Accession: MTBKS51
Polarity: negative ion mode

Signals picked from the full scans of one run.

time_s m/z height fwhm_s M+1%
5 146.941 2.0e1 3 -
6 162.897 1.0e1 4 -
6 156.895 7.1e0 3 -
6 150.918 5.6e0 4 -
8 102.950 2.5e1 4 -
8 152.902 7.1e0 3 -
9 134.874 4.1e0 3 -
10 161.896 7.1e0 3 -
11 129.884 4.1e0 3 -
11 206.976 2.9e1 10 -
11 570.727 6.1e0 4 -
12 102.953 2.6e1 17 -
12 103.920 8.9e0 3 -
12 615.711 6.1e0 7 -
13 134.989 1.4e1 6 -
13 160.898 7.1e0 5 -
13 232.039 4.1e0 3 -
13 159.899 1.1e1 2 -
14 105.942 5.1e0 5 -
15 162.987 1.8e1 10 -
15 150.923 7.1e0 2 -
15 117.935 5.1e0 2 -
16 116.931 1.9e1 10 -
16 134.994 1.5e1 3 -
17 183.014 1.6e1 5 -
18 160.893 9.8e0 6 -
18 234.915 5.1e0 3 -
18 174.954 4.1e0 3 -
19 206.976 2.3e1 3 -
19 146.941 2.0e1 10 -
20 103.921 1.1e1 4 -
20 159.892 5.6e0 5 -
20 134.870 5.1e0 5 -
20 388.801 4.1e0 5 -
21 114.953 5.1e0 4 -
21 118.995 1.0e1 4 -
23 115.919 5.1e0 8 -
23 190.929 1.8e1 7 -
23 150.920 6.1e0 5 -
23 148.905 4.1e0 4 -
24 134.991 1.6e1 11 -
25 263.869 1.1e1 6 -
25 164.899 6.1e0 6 -
26 178.983 1.1e1 5 -
26 162.893 8.3e0 5 -
26 118.998 8.1e0 5 -
26 206.977 2.1e1 5 -
26 162.899 1.2e1 8 -
27 173.873 1.4e1 6 -
27 115.922 4.8e0 4 -
27 160.893 6.1e0 5 -
28 118.998 8.1e0 5 -
28 178.848 4.1e0 4 -
28 116.932 1.8e1 7 -
29 102.950 3.6e1 25 -
29 114.949 5.1e0 3 -
29 117.928 4.8e0 3 -
30 218.871 1.2e1 9 -
30 180.982 5.1e0 3 -
30 112.990 4.3e0 4 -
31 173.877 1.2e1 7 -
32 161.902 6.2e0 6 -
33 206.980 1.9e1 4 -
33 178.985 1.3e1 3 -
33 103.925 1.3e1 7 -
34 151.927 5.1e0 4 -
34 156.906 5.1e0 5 -
35 159.898 1.3e1 5 -
36 115.925 5.1e0 3 -
36 190.936 1.5e1 6 -
36 218.871 9.0e0 2 -
36 134.866 7.0e0 5 -
37 648.682 4.1e0 4 -
38 144.899 5.1e0 5 -
39 162.893 1.1e1 4 -
39 146.904 5.5e0 3 -
39 619.998 4.1e0 3 -
40 134.989 2.9e1 4 -
40 118.997 2.3e1 4 -
42 751.823 2.6e1 2 -
43 102.990 3.9e1 5 -
43 246.953 2.6e1 3 -
43 178.953 2.5e1 3 -
43 880.792 6.2e1 4 -
43 426.919 5.3e1 3 -
43 1626.609 5.1e1 3 -
43 729.878 5.0e1 3 -
43 1463.690 4.4e1 3 -
43 1477.683 4.3e1 3 136
43 1498.662 4.3e1 4 -
43 1593.650 4.2e1 4 -
43 810.760 3.9e1 3 -
43 1054.724 3.4e1 2 -
44 1495.654 6.5e1 3 -
44 1510.647 5.8e1 3 -
44 1382.670 5.7e1 2 89
44 1480.684 5.7e1 3 -
44 292.940 5.6e1 4 -
44 1103.787 5.6e1 3 -
44 1154.705 5.4e1 3 -
44 574.854 5.2e1 4 -
44 1124.746 5.0e1 3 -
44 175.965 4.7e1 6 -
44 557.882 4.1e1 3 -
44 1412.631 4.1e1 3 -
44 1595.656 3.8e1 2 -
44 1513.650 3.6e1 3 -
44 1298.667 3.5e1 3 -
44 176.963 2.6e1 4 -
44 145.935 2.5e1 3 -
44 910.764 6.5e1 3 -
44 1168.703 6.1e1 2 -
44 1349.727 5.8e1 3 -
44 796.784 5.1e1 2 -
44 102.974 3.9e1 4 -
44 1576.646 2.8e1 2 -
48 1344.409 5.3e1 3 -
51 345.998 4.7e1 3 -
52 769.102 2.1e1 3 -
52 102.058 5.5e1 3 -
52 124.986 4.1e1 3 -
52 209.044 2.2e1 3 -
52 153.000 1.7e1 4 -
53 334.062 1.0e1 3 -
53 165.044 5.3e1 5 -
54 259.028 5.5e1 4 -
54 704.982 1.8e1 4 -
55 126.909 5.1e1 4 -
55 135.031 1.9e1 3 -
55 362.724 4.8e1 9 -
56 360.717 4.6e1 8 -
56 211.903 3.9e1 6 -
56 195.908 3.5e1 5 -
56 103.924 2.5e1 5 -
56 605.182 5.7e1 2 -
56 135.923 4.7e1 5 -
56 812.979 4.1e1 5 -
57 841.038 5.9e1 4 -
57 535.040 5.3e1 8 -
57 601.131 4.9e1 3 -
57 495.980 4.5e1 4 -
57 883.018 4.4e1 3 -
57 945.113 6.0e1 3 -
57 323.034 5.5e1 4 -
57 346.059 4.3e1 2 -
58 1341.987 4.4e1 4 -
58 910.981 3.6e1 4 -
58 524.979 3.2e1 3 -
58 548.021 3.8e1 3 -
58 333.056 2.8e1 6 -
59 165.912 5.5e1 9 -
59 149.916 2.7e1 8 -
60 549.920 5.5e1 8 -
60 197.915 5.2e1 5 -
60 137.009 3.3e1 6 -
60 652.858 2.6e1 5 -
60 980.056 2.7e1 4 -
61 336.823 1.8e1 5 -
61 146.052 1.0e1 5 -
61 612.949 5.9e1 3 -
61 821.755 1.9e1 4 -
62 685.847 4.7e1 6 -
62 607.065 1.8e1 4 -
62 649.879 4.5e1 5 -
62 564.866 2.1e1 3 -
62 168.893 2.0e1 6 -
62 377.912 1.9e1 5 -
62 163.061 1.8e1 3 -
62 1017.988 1.8e1 2 -
62 723.917 1.6e1 6 -
62 384.772 1.5e1 4 -
62 458.018 1.1e1 3 -
63 512.963 5.0e1 3 -
63 162.846 3.1e1 8 -
63 378.814 1.6e1 4 -
63 157.867 1.5e1 8 -
63 199.810 2.5e1 3 -
64 286.811 4.0e1 6 -
64 247.843 3.5e1 6 -
64 617.952 3.0e1 7 -
64 178.838 1.9e1 5 -
64 376.506 1.2e1 4 -
64 197.813 5.0e1 4 -
64 535.041 3.9e1 5 -
64 160.844 2.6e1 9 -
64 548.017 2.6e1 5 -
64 604.022 2.3e1 3 -
64 199.805 1.8e1 6 -
65 137.014 3.6e1 4 -
65 112.991 2.1e1 7 -
65 288.808 1.3e1 5 -
65 794.054 3.2e1 5 -
65 964.916 2.8e1 4 -
65 323.899 2.1e1 11 -
65 176.841 2.1e1 7 -
65 478.999 1.5e1 4 -
66 247.846 3.2e1 5 -
66 141.872 1.2e1 5 -
66 345.912 1.9e1 4 -
67 116.931 1.7e1 19 -
67 631.929 1.0e1 3 -
67 588.035 1.6e1 5 -
67 459.833 7.1e0 5 -
68 152.899 2.2e1 12 -
68 618.959 1.7e1 3 -
70 721.085 2.5e1 5 -
70 759.014 1.2e1 3 -
71 263.912 9.1e0 4 -
71 567.045 1.5e1 5 -
71 381.995 8.1e0 4 -
71 117.930 4.1e0 3 -
72 346.035 2.1e1 3 -
72 177.040 8.1e0 12 -
72 143.003 4.5e1 6 -
72 112.988 2.4e1 7 -
72 441.996 2.2e1 8 -
73 160.010 1.7e1 5 -
73 458.985 8.1e0 4 -
73 143.001 4.5e1 18 -
73 307.078 3.9e1 8 -
73 401.957 3.6e1 8 -
73 417.949 3.3e1 7 -
73 210.090 2.5e1 4 -
73 403.975 1.6e1 5 -
73 364.868 6.1e0 6 -
74 399.944 3.5e1 5 -
74 112.992 2.2e1 5 -
74 358.022 1.9e1 4 -
74 232.887 1.2e1 4 -
74 102.950 1.1e1 9 -
74 592.876 8.2e0 5 -
74 572.983 1.2e1 6 -
74 174.014 5.1e0 6 -
75 137.011 3.9e1 19 -
75 361.004 2.0e1 5 -
75 666.073 1.4e1 4 -
75 289.932 1.4e1 5 -
75 371.944 5.1e0 5 -
75 315.886 1.0e1 4 -
76 643.175 3.9e1 6 33
76 179.050 2.4e1 5 -
76 162.901 8.1e0 8 -
76 103.929 9.8e0 5 -
77 597.911 6.1e0 4 -
78 183.015 1.6e1 9 -
78 163.069 1.5e1 6 -
78 323.040 1.2e1 5 -
78 122.898 9.6e0 5 -
78 707.052 5.1e0 5 -
78 781.234 3.6e1 3 -
78 407.005 1.3e1 2 -
78 103.923 1.1e1 11 -
79 559.932 1.8e1 3 -
79 611.176 5.1e0 5 -
79 620.013 1.0e1 6 -
80 135.057 8.7e0 4 -
80 112.993 8.1e0 3 -
80 341.114 3.0e1 8 -
80 168.895 9.1e0 5 -
82 137.013 4.1e1 8 -
82 104.926 5.1e0 3 -
83 102.957 7.6e0 2 -
84 479.955 1.4e1 7 -
84 817.981 7.1e0 6 -
84 845.972 5.1e0 4 -
85 330.042 4.4e1 4 -
85 378.037 1.8e1 4 -
85 328.060 3.5e1 5 -
85 802.996 2.1e1 5 -
85 310.051 1.6e1 6 -
85 116.021 8.0e0 5 -
85 342.118 7.1e0 8 -
85 323.040 7.1e0 5 -
85 807.018 7.1e0 4 -
86 360.998 5.4e1 4 -
86 358.021 4.9e1 4 -
86 457.966 3.5e1 7 -
86 362.003 2.8e1 3 -
86 442.003 2.5e1 6 -
86 742.988 1.2e1 3 -
86 232.954 9.8e0 4 -
86 144.053 7.8e0 8 -
86 192.084 5.1e0 3 -
86 802.006 3.1e1 4 -
86 1011.124 2.6e1 5 -
86 255.083 2.4e1 9 -
86 146.047 1.9e1 4 -
86 789.061 1.1e1 4 -
86 281.011 7.1e0 4 -
87 664.086 2.7e1 6 -
87 707.029 2.6e1 4 -
87 675.084 1.2e1 5 -
87 669.081 6.1e1 6 38
87 330.039 5.5e1 6 -
87 177.039 3.3e1 4 -
87 362.999 1.1e1 5 -
87 307.603 8.1e0 5 -
87 683.095 8.1e0 4 -
88 404.049 4.4e1 3 19
88 315.001 4.1e1 5 -
88 456.958 2.6e1 4 -
88 691.073 2.4e1 4 -
88 787.039 1.8e1 4 -
88 325.996 1.4e1 5 -
88 639.127 1.4e1 4 -
88 166.102 1.2e1 5 -
88 185.057 1.1e1 5 -
88 171.077 7.3e0 5 -
88 231.053 7.1e0 4 -
88 689.065 5.2e1 4 -
88 273.098 4.4e1 4 -
88 698.062 2.4e1 5 -
88 709.015 1.1e1 4 -
89 328.064 4.3e1 3 -
89 635.131 3.0e1 4 -
89 230.959 2.9e1 10 -
89 662.091 2.4e1 3 -
89 135.059 1.8e1 5 -
89 566.054 1.6e1 4 -
89 996.160 1.4e1 4 -
89 1029.103 8.1e0 4 -
89 354.069 4.5e1 9 -
89 209.042 8.1e0 4 -
90 913.296 1.4e1 4 -
90 742.003 1.2e1 6 -
90 407.003 9.7e0 4 -
90 639.113 9.4e0 5 -
90 971.160 9.1e0 4 -
90 112.988 6.1e0 9 -
91 969.192 5.1e1 5 -
91 146.047 1.8e1 2 -
91 116.931 1.6e1 8 -
91 242.080 1.0e1 5 -
92 565.046 5.5e1 10 -
92 297.130 1.3e1 7 -
93 137.010 4.5e1 22 -
93 592.969 2.6e1 6 -
93 162.899 1.0e1 9 -
94 578.014 2.2e1 6 -
94 422.022 1.7e1 3 -
94 543.096 6.1e0 3 -
95 102.948 1.1e1 6 -
95 761.012 9.0e0 2 -
95 422.036 1.5e1 4 -
95 118.994 4.1e0 7 -
96 377.037 1.0e1 4 -
96 152.899 1.4e1 11 -
96 104.931 6.0e0 6 -
96 124.892 4.1e0 4 -
97 146.941 7.1e0 4 -
97 103.922 2.2e1 5 -
97 341.110 2.0e1 5 -
98 143.868 7.1e0 6 -
100 565.055 3.7e1 9 -
100 160.839 6.1e0 5 -
101 566.081 4.1e0 4 -
102 275.856 8.1e0 5 -
102 117.937 7.1e0 6 -
102 115.004 1.4e1 4 -
102 170.938 1.1e1 4 -
102 142.946 1.0e1 2 -
102 239.941 6.1e0 4 -
103 284.941 9.1e0 4 -
103 272.087 5.5e0 4 -
104 115.920 5.1e0 5 -
105 540.058 3.4e1 5 -
105 126.951 1.3e1 7 -
105 159.897 7.7e0 3 -
105 117.933 7.1e0 6 -
105 214.922 6.1e0 3 -
105 541.053 6.1e0 3 -
106 913.266 5.0e1 3 -
106 137.013 4.1e1 9 -
106 452.136 9.1e0 5 -
106 272.095 9.1e0 4 -
106 116.931 1.9e1 11 -
107 168.893 9.1e0 7 -
108 102.949 1.5e1 4 -
108 102.058 1.8e1 7 -
109 565.046 3.0e1 7 -
109 144.070 1.9e1 3 -
109 363.970 1.2e1 3 -
109 122.892 5.1e0 4 -
109 188.061 3.6e1 5 -
110 128.039 4.3e1 6 -
110 152.903 8.1e0 7 -
111 113.028 4.1e0 3 -
111 935.291 5.6e1 3 -
111 172.062 1.1e1 2 -
112 103.921 1.5e1 12 -
112 308.025 7.1e0 3 -
112 1177.319 1.0e1 4 -
112 134.992 9.1e0 3 -
113 665.072 2.3e1 4 -
113 102.953 1.6e1 6 -
113 122.896 1.0e1 5 -
113 766.219 1.0e1 4 -
114 631.171 4.4e1 4 -
114 150.042 1.0e1 4 -
114 128.964 7.1e0 2 -
